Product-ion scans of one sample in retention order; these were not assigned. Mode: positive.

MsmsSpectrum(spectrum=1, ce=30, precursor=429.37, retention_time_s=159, m_z=[197.1698, 283.7366, 199.1013, 118.0419, 243.0688, 199.1091, 375.9053, 318.0814, 105.9785, 341.2831, 119.9425, 399.8077, 312.3279, 291.1414], y=[999, 622, 430, 394, 391, 359, 352, 341, 324, 310, 307, 305, 304, 304])

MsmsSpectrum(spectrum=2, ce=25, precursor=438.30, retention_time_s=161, m_z=[197.1720, 283.7354, 199.0993, 407.1103, 224.1132, 375.1262, 298.8770, 270.0815, 183.7886, 139.8158, 362.4309, 199.1837, 281.3262, 305.2839], y=[999, 863, 646, 326, 306, 301, 299, 291, 286, 285, 282, 280, 280, 276])

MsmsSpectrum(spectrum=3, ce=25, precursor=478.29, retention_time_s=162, m_z=[419.2543, 283.7363, 197.1704, 199.1038, 324.3543, 374.8211, 205.8361, 126.9370, 229.7961, 204.9389, 223.7893, 355.0555, 160.9942, 466.9541], y=[999, 844, 751, 568, 423, 346, 324, 290, 282, 280, 272, 258, 257, 246])

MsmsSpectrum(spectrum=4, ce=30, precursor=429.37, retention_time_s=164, m_z=[197.1675, 199.1021, 283.7358, 168.1544, 417.9491, 340.0666, 161.9881, 268.0232, 115.0071, 131.1393, 175.9398, 200.1001, 221.0587], y=[999, 617, 495, 329, 317, 306, 303, 298, 294, 294, 283, 280, 276])

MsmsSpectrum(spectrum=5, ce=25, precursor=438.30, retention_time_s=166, m_z=[197.1667, 283.7366, 199.1023, 207.2104, 238.2898, 192.0965, 313.2986, 177.9865, 279.9057, 208.9209, 310.7617], y=[999, 772, 542, 306, 298, 297, 291, 288, 284, 273, 253])

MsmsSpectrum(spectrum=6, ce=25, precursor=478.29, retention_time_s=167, m_z=[419.2551, 283.7357, 197.1672, 199.1002, 324.3538, 317.7444, 260.9271, 128.9673, 127.8899, 197.0823, 133.8858], y=[999, 989, 908, 891, 641, 424, 371, 343, 325, 315, 312])

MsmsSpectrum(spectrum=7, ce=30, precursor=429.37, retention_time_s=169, m_z=[197.1667, 283.7357, 199.0999, 262.9704, 292.9460, 408.0177, 117.8994, 197.2466, 154.8123, 273.3329, 120.0912, 161.8640, 300.8015, 368.3572], y=[999, 886, 367, 347, 327, 325, 317, 317, 299, 296, 293, 293, 291, 279])

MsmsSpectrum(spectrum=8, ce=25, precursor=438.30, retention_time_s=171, m_z=[283.7358, 197.1709, 199.1042, 224.8846, 110.1370, 185.7941, 142.8241, 239.2088, 380.1161, 174.7854], y=[999, 744, 720, 326, 325, 308, 303, 294, 293, 282])

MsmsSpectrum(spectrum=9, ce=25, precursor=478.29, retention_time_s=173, m_z=[197.1708, 419.2560, 283.7362, 199.0994, 442.6828, 427.2253, 146.0741, 465.7066, 466.7471, 199.0905, 249.7581, 134.8738], y=[999, 941, 895, 573, 382, 359, 341, 334, 332, 331, 305, 297])

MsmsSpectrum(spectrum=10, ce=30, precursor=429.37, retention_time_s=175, m_z=[197.1677, 283.7357, 199.0997, 110.0810, 294.7124, 150.8982, 278.7694, 412.7824, 240.2699, 122.0434, 177.0170, 301.7168, 108.9641, 112.9478], y=[999, 967, 655, 499, 457, 394, 393, 388, 383, 374, 368, 359, 359, 358])

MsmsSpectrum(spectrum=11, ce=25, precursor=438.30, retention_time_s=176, m_z=[283.7364, 197.1688, 199.1003, 340.1746, 167.8629, 279.7278, 169.9631, 359.3495, 313.2628, 166.8979, 199.0465, 242.7629], y=[999, 957, 532, 427, 365, 348, 346, 343, 340, 331, 323, 322])

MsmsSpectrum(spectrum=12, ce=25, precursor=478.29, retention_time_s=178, m_z=[197.1700, 419.2545, 283.7360, 199.1007, 197.2490, 419.8773, 274.2378, 276.6915, 211.8525, 413.2030, 278.9489, 309.8484, 149.8096, 160.0990], y=[999, 799, 687, 677, 358, 343, 336, 335, 329, 328, 323, 318, 312, 287])

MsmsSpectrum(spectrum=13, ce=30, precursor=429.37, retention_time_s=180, m_z=[197.1706, 199.1002, 283.7346, 286.0411, 177.1876, 106.9219, 399.6584, 305.2585, 182.2311, 185.0233, 105.8750, 199.8029, 176.2203, 373.9627], y=[999, 865, 627, 469, 396, 390, 389, 387, 369, 369, 368, 366, 365, 361])

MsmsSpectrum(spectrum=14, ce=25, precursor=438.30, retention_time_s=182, m_z=[197.1719, 199.1005, 283.7358, 184.9081, 249.9775, 212.8177, 199.0906, 205.7847, 134.1541, 179.1385, 362.3529, 273.8610, 201.7842, 413.4891], y=[999, 699, 559, 518, 428, 411, 399, 397, 392, 390, 384, 382, 372, 366])

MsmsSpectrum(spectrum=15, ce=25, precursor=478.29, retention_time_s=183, m_z=[419.2565, 197.1686, 199.1016, 283.7351, 429.6507, 402.7630, 306.2074, 267.8206, 206.1871, 459.4390, 292.0768, 192.8768, 258.2478, 122.9868], y=[999, 916, 567, 493, 469, 343, 314, 302, 293, 293, 284, 280, 280, 272])

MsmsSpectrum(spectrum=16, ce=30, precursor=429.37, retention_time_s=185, m_z=[197.1696, 199.0974, 283.7379, 199.0461, 116.9137, 260.8990, 255.1912, 223.2453, 342.0574, 122.9603, 137.8316, 157.0711, 196.1139, 286.9304], y=[999, 670, 487, 385, 375, 361, 347, 332, 332, 322, 322, 316, 312, 300])

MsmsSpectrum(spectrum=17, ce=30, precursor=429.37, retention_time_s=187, m_z=[383.2835, 197.1692, 283.7361, 199.0952, 232.0263, 419.0336, 212.2099, 215.1690, 399.0022, 310.1092, 352.8940, 340.6604, 283.2080, 149.0108], y=[999, 782, 707, 585, 266, 266, 250, 246, 244, 237, 237, 235, 233, 231])

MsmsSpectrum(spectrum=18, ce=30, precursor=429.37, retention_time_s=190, m_z=[383.2828, 197.1648, 199.0930, 283.7343, 224.9248, 154.0084, 278.0636, 135.0975, 292.7384, 247.2290, 171.0957, 145.9160, 278.9315, 401.9783], y=[999, 538, 388, 304, 181, 180, 177, 174, 172, 172, 171, 169, 166, 164])

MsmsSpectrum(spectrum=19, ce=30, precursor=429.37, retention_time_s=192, m_z=[197.1695, 283.7358, 383.2826, 199.0883, 121.8863, 157.1277, 229.7692, 406.0729, 121.1140, 317.3244, 186.1968, 286.8497, 171.8127, 242.7581], y=[999, 938, 698, 481, 370, 369, 354, 349, 339, 338, 327, 327, 317, 315])

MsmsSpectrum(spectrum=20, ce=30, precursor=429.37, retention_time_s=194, m_z=[197.1708, 283.7347, 199.0936, 212.1943, 199.1031, 258.8203, 280.0417, 222.0910, 144.0865, 341.0178, 195.8184, 282.2751], y=[999, 572, 532, 354, 324, 311, 310, 303, 302, 299, 273, 260])

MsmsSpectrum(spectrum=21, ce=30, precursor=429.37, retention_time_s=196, m_z=[197.1727, 199.1039, 326.9122, 199.1976, 373.7658, 197.0904, 122.1165, 120.0884, 307.3529, 240.8703, 106.9801, 261.1137, 223.0624], y=[999, 627, 409, 405, 401, 400, 392, 380, 377, 365, 350, 344, 327])

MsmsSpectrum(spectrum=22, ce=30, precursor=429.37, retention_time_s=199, m_z=[197.1724, 283.7357, 199.0968, 200.8495, 279.9165, 118.8774, 285.2005, 404.0369, 105.9770, 196.2098, 153.1393, 322.3951], y=[999, 829, 623, 360, 344, 331, 329, 325, 314, 308, 307, 285])

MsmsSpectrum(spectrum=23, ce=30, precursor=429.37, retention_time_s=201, m_z=[197.1694, 283.7358, 199.0931, 207.8127, 301.2159, 227.7972, 151.0933, 221.1408, 112.8707, 418.7024, 198.9777, 223.9844, 175.9523], y=[999, 724, 585, 424, 404, 387, 369, 363, 356, 341, 336, 330, 311])

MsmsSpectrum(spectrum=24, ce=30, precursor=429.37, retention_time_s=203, m_z=[197.1767, 199.0943, 211.8174, 218.9879, 306.8049, 343.8094, 228.1984, 192.9729, 281.7842, 111.0123, 255.8499, 194.9552, 160.9865, 309.7333], y=[999, 637, 407, 401, 371, 369, 348, 345, 333, 325, 316, 311, 308, 299])

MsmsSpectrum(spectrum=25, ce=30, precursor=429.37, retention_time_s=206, m_z=[197.1780, 199.0938, 283.7347, 169.1834, 201.1404, 197.9435, 183.9468, 422.6551, 395.7695, 189.0357, 208.2093, 118.0522, 324.3112, 133.8810], y=[999, 729, 698, 394, 341, 325, 318, 316, 315, 310, 308, 299, 292, 286])

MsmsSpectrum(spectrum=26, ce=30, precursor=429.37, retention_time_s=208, m_z=[197.1764, 199.0988, 283.7357, 382.2870, 342.0146, 393.0013, 110.9435, 279.8591, 120.1297, 412.2497, 391.2090, 127.0185, 232.2113, 371.8948], y=[999, 812, 705, 371, 369, 335, 327, 327, 319, 315, 311, 310, 301, 299])

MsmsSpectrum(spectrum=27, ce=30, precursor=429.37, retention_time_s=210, m_z=[283.7357, 197.1715, 199.0987, 383.2856, 244.0637, 197.0922, 421.0461, 410.2144, 202.9101, 149.1154, 131.1032, 177.2250, 120.9408, 207.2208], y=[999, 775, 757, 440, 357, 339, 320, 314, 311, 308, 307, 300, 299, 285])

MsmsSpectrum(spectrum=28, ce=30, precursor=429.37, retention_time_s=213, m_z=[197.1634, 199.0965, 283.7365, 257.8308, 190.9377, 347.1643, 134.1093, 161.0421, 360.7448, 170.0456, 240.8600, 161.9205, 124.8340, 123.9374], y=[999, 919, 615, 356, 340, 335, 317, 312, 311, 311, 309, 308, 273, 267])

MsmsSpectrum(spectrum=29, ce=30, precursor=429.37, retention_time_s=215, m_z=[197.1671, 199.0967, 283.7353, 227.9632, 326.2963, 410.1293, 354.8092, 140.1741, 233.0356, 160.0471, 276.0934, 414.9297], y=[999, 761, 459, 362, 308, 305, 305, 300, 288, 281, 266, 255])

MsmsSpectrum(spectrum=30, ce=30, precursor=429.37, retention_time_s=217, m_z=[283.7365, 197.1716, 199.0940, 360.8685, 167.0912, 109.9558, 377.4307, 194.2102, 133.8694, 172.9442, 169.9650, 303.3004, 286.0059], y=[999, 945, 776, 407, 402, 391, 366, 362, 351, 342, 335, 323, 320])

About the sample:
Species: Homo sapiens
Acquired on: Thermo LTQ XL
Run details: material: lung tissue; method: reversed phase C18 UPLC, LTQ XL; chromatography: Reversed phase; ACQUITY UPLC BEH C18 (50 x 2.1mm,1.7um)
Data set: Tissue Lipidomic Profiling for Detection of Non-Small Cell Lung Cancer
